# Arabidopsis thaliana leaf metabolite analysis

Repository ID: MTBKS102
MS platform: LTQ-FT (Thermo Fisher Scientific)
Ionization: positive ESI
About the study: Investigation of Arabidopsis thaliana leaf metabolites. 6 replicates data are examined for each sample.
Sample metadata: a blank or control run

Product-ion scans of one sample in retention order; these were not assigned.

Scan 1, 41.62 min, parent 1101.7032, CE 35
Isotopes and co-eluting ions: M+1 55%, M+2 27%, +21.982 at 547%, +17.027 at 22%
339.1804(6),485.3458(14),486.2104(12),504.2595(4),598.2991(4),607.2731(10),632.2587(4),647.3039(18),648.4202(7),665.2535(100),666.2433(29),891.6075(5),892.4773(14),1043.4434(35),1044.4006(9),1083.6200(25),1084.5878(12)

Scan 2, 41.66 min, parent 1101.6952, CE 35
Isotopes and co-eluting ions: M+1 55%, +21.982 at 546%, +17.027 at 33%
339.1773(5),485.2699(11),486.3142(13),514.3818(4),607.3376(10),632.2803(6),647.2433(25),648.3640(5),665.2515(100),666.3640(30),859.2600(4),891.2694(5),892.4188(15),1043.4481(37),1044.5814(8),1083.5393(23),1084.5833(13)

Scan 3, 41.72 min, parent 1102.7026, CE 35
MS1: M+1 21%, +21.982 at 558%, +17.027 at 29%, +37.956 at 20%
339.2068(5),485.3196(9),486.2744(11),504.2582(4),607.3088(7),647.2856(20),648.3191(6),665.2521(100),666.3019(33),834.2889(4),892.3973(15),893.3041(5),1043.4384(38),1044.4963(16),1083.6133(20),1084.5771(13)

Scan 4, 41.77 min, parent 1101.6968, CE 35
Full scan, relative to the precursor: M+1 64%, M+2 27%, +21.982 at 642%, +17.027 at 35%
339.2194(6),485.3032(13),486.3840(11),504.2700(4),607.1761(9),608.4086(4),647.2211(21),648.4087(6),665.2398(100),666.2596(24),891.6095(6),892.4042(10),1043.3668(35),1044.3859(11),1083.4644(26),1084.6012(12)

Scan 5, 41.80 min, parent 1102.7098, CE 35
339.1557(6),485.3872(11),486.2655(12),504.3732(5),536.2524(4),607.1698(8),647.2578(21),648.4067(6),665.2917(100),666.2980(34),667.4166(4),834.4344(4),891.4528(4),892.4030(15),893.4167(6),1043.4254(31),1044.4531(21),1083.5341(18),1084.6614(13)

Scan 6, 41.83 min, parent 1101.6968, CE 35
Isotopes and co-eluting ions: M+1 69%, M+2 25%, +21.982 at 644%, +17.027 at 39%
339.0990(6),485.3028(15),486.2928(7),607.2782(11),632.3347(5),647.3124(27),648.2936(7),665.2382(100),666.2414(27),834.1108(7),859.3483(5),892.3448(15),1043.3665(39),1044.4762(9),1083.5721(25),1084.5724(11)

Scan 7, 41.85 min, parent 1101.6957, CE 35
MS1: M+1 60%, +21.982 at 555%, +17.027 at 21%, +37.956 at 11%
485.2448(14),486.2001(8),504.2844(5),607.2170(10),632.1946(5),647.2832(21),648.4506(5),665.2585(100),666.2798(21),834.3832(5),892.3639(17),1043.3903(32),1044.3760(6),1083.5494(24),1084.6581(12)

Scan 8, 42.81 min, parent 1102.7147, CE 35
339.2652(5),485.3012(12),486.2437(9),504.2334(4),607.3403(10),647.3281(20),648.3625(7),665.2701(100),666.2725(37),667.3206(6),834.4352(7),892.4055(16),893.3347(7),1043.3691(32),1044.4680(22),1083.5878(22),1084.5616(14),1085.4823(5)

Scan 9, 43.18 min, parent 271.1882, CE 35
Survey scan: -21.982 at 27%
153.0507(5),168.1503(12),169.1328(19),202.9683(6),204.2232(16),206.1277(8),224.8784(4),227.2132(11),228.1729(13),228.9164(11),231.0696(14),241.9310(100),242.7415(8),244.1281(6),253.2301(63),255.2490(27)

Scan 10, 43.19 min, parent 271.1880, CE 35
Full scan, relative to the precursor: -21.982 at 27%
168.0034(12),176.1229(26),193.1370(14),198.8459(6),204.1028(24),206.1938(28),209.1056(14),209.8178(20),213.0118(23),240.0014(6),240.8819(7),241.9164(100),243.3031(8),243.9032(24),244.7416(13),253.1829(18)

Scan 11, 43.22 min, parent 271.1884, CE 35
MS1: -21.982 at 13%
123.1315(5),148.1719(8),167.9868(17),169.1191(6),191.2248(9),204.0451(41),205.7851(33),213.1548(22),230.0425(54),242.0061(100),243.0508(4),244.1133(55),246.9032(14),252.1432(35)

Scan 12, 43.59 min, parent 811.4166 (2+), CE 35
666.1289(14),680.0652(57),681.1599(10),722.5948(12),723.5520(5),736.5624(100),737.5144(23),788.0613(20),789.1073(5),793.6178(10),802.1373(9),994.5167(4),1065.4951(8),1066.4678(5),1164.5229(20),1165.5215(10),1166.5465(5),1221.5752(7),1222.6083(5)

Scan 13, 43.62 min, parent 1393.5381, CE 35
596.7592(35),609.1934(45),611.5681(33),841.6464(43),878.7482(43),959.5424(44),1018.1824(42),1031.0339(48),1067.9451(60),1069.2750(88),1082.9713(53),1123.8579(32),1158.6758(34),1167.5715(64),1180.2716(28),1192.8994(34),1287.2101(42),1288.5383(31),1300.9683(55),1324.6497(61),1328.4869(41),1332.3004(49),1338.0963(35),1344.7356(79),1345.6870(57),1347.4904(37),1350.2874(54),1353.1250(100),1354.2260(82),1355.2963(95),1356.2252(43),1356.9070(82),1359.3085(38),1366.1770(91),1368.2927(32),1372.8619(50)

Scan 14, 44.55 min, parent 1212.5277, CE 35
609.3116(61),610.3663(27),810.8357(40),834.6116(26),848.3191(28),852.6989(23),881.4337(26),888.5758(66),889.4359(33),890.6984(38),905.9031(50),906.9103(36),960.7959(25),969.4668(30),979.2009(23),1024.2095(23),1043.1681(29),1069.3684(28),1146.4642(27),1147.5515(28),1160.6121(25),1163.9253(63),1164.7783(54),1165.8862(86),1166.6855(48),1173.3362(46),1174.7017(100),1175.7224(52),1177.1162(26),1179.3798(30),1182.2227(34),1187.2760(25),1191.5696(56),1192.4503(41),1193.3730(45),1194.0273(31)

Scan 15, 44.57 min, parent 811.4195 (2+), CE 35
666.0420(7),680.0167(49),681.0010(16),722.6726(15),736.5662(100),737.4938(23),787.8967(13),788.5275(9),792.9940(4),793.8861(6),801.7972(11),802.4514(4),1065.4031(5),1066.4884(5),1164.5061(16),1165.5868(10),1221.5375(6),1222.5702(4)

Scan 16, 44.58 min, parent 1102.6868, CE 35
339.2625(7),485.3027(10),486.2195(13),504.1567(5),607.1987(8),647.3086(18),648.3956(8),665.2771(100),666.2941(41),667.3536(7),891.4719(5),892.3901(19),893.3752(6),1043.3713(41),1044.3873(19),1083.5103(25),1084.5331(16)

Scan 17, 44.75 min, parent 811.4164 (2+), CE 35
456.2082(4),666.1001(20),680.0776(78),681.0121(16),722.5670(21),723.3093(6),727.9318(6),736.2842(88),736.9957(100),737.9569(11),788.1501(23),789.1115(6),793.1553(14),794.0035(5),801.7782(20),994.3678(7),1065.4004(11),1066.4442(5),1164.6162(23),1165.5874(18),1166.5890(6),1221.6003(11),1222.5782(6)

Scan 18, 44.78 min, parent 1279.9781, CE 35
810.6421(100),811.5093(27)

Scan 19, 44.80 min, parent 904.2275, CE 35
828.8562(5),845.2657(5),856.2870(13),857.3280(4),858.4857(5),866.5177(26),867.6268(15),872.1133(6),874.9985(4),879.7339(6),880.3613(9),884.2853(100),885.1387(85),885.7893(28),886.5360(15),893.2922(4)

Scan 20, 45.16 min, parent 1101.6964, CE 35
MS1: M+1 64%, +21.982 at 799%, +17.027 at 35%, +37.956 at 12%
339.0892(7),485.2613(12),486.2001(12),504.2722(6),607.1935(12),632.2667(4),647.2483(22),648.3837(9),665.2560(100),666.3284(31),745.4634(5),834.2286(5),859.0861(5),892.2758(13),1043.4077(36),1044.3781(6),1083.4706(29),1084.6340(12)

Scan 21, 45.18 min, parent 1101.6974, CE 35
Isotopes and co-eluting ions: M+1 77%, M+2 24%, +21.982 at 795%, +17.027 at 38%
339.1908(5),485.2263(14),486.2257(7),504.2443(4),514.3623(4),607.3384(11),632.3489(4),647.2710(27),648.3602(7),665.2795(100),666.2139(30),745.4890(5),834.2491(9),891.4025(6),892.2874(15),1043.4235(43),1044.4581(6),1083.5566(24),1084.6810(12)

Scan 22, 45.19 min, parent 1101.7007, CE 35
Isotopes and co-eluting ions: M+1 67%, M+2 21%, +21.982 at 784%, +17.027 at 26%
339.3527(4),485.3448(12),486.2220(8),607.3625(11),632.3297(4),647.2089(24),648.3099(6),665.2564(100),666.2618(23),745.3405(5),834.3976(6),859.3904(5),891.6791(6),892.4351(10),1043.3831(34),1044.5397(7),1083.5436(22),1084.5573(9)

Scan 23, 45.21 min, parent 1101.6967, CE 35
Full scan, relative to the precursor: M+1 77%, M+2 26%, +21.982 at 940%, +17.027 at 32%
339.1841(4),485.3348(12),486.2522(9),607.3477(9),632.2332(5),647.2030(23),648.3647(9),665.2950(100),666.2882(40),891.5070(5),892.3846(15),893.4407(9),1043.4087(34),1044.4755(22),1083.5946(23),1084.6246(14)

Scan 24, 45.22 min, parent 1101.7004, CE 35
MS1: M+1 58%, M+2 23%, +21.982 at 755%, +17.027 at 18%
485.2387(13),486.2665(12),504.3388(5),607.2955(10),647.2631(17),648.2883(6),665.2981(100),666.3414(32),833.9951(4),891.8160(8),892.4340(11),988.4387(4),1043.3893(25),1044.3387(9),1083.5533(23),1084.6538(13)

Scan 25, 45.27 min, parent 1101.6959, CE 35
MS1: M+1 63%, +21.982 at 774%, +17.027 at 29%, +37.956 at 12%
339.0948(5),485.2938(14),486.1864(9),504.2452(5),607.2215(10),647.2728(21),648.3010(4),665.2346(100),666.2993(28),834.3506(5),891.4943(4),892.3936(12),1043.4030(27),1044.4364(8),1083.5201(21),1084.5857(10)

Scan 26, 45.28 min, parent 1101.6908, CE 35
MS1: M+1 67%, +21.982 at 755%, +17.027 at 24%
339.2970(4),485.3885(12),486.2778(10),607.2280(10),632.2331(5),647.2313(20),648.2969(7),665.3049(100),666.3793(28),834.3887(4),859.3611(4),891.4989(5),892.3473(13),1043.3967(43),1044.3282(11),1083.5839(32),1084.6566(11)

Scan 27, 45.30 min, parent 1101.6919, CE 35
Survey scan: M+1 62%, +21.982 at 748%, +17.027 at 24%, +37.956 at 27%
339.0774(4),485.2014(11),486.2368(10),607.2628(11),647.2390(26),648.2359(6),665.2816(100),666.3691(27),745.2683(5),834.2991(5),891.3927(4),892.3982(12),1043.4138(35),1044.6544(8),1083.5443(25),1084.6506(13)

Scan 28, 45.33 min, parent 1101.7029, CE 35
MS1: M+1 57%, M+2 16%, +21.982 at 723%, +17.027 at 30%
339.2992(6),485.2402(14),486.2615(11),504.2422(5),536.3032(4),607.2200(11),632.3339(5),647.2112(21),648.2396(8),665.2554(100),666.2856(21),834.1119(5),891.3518(6),892.3373(14),1043.3651(34),1044.5219(6),1083.5288(23),1084.6704(9)

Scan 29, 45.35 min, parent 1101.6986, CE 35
339.2126(5),485.2256(15),486.1324(7),504.2647(5),607.2184(10),632.3046(5),647.2842(23),648.2701(8),665.2386(100),666.3781(22),859.4169(5),892.3884(12),1043.4171(36),1044.5813(7),1083.6083(19),1084.6295(9)

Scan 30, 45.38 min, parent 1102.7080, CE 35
485.2916(11),486.2974(9),504.2285(5),607.4736(8),647.2574(18),648.3273(7),665.2261(100),666.2756(34),667.4056(5),834.5448(8),891.5009(8),892.3812(12),893.3597(7),1043.4030(30),1044.3899(22),1083.4927(26),1084.5760(13)

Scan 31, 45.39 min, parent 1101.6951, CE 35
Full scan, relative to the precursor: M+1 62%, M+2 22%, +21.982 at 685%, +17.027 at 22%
339.2468(5),485.3360(15),486.2858(6),607.2817(8),647.2283(19),648.2119(6),665.3105(100),666.4102(24),891.5909(9),892.3291(10),1043.3119(31),1044.4592(7),1083.4950(30),1084.5653(13)

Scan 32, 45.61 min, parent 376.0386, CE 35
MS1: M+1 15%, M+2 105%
307.9776(100),308.9583(10)

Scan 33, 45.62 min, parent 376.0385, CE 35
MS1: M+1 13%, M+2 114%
307.9821(100),309.0130(11)

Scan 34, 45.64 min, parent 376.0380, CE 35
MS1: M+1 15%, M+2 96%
307.9105(100),308.9406(12)

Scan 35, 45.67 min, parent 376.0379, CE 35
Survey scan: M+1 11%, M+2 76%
307.9412(100),308.9245(12)

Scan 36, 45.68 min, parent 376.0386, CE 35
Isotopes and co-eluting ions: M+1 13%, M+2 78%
307.9685(100),309.0823(11)

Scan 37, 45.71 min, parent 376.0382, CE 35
307.9182(100),308.9984(12)

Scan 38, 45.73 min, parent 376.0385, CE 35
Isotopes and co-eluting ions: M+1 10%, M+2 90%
307.9861(100),309.0925(11)

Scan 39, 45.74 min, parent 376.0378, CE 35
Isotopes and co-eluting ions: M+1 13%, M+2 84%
307.9720(100),309.1191(11)

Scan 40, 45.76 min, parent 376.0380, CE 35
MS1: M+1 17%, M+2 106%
307.9742(100),309.0616(12)
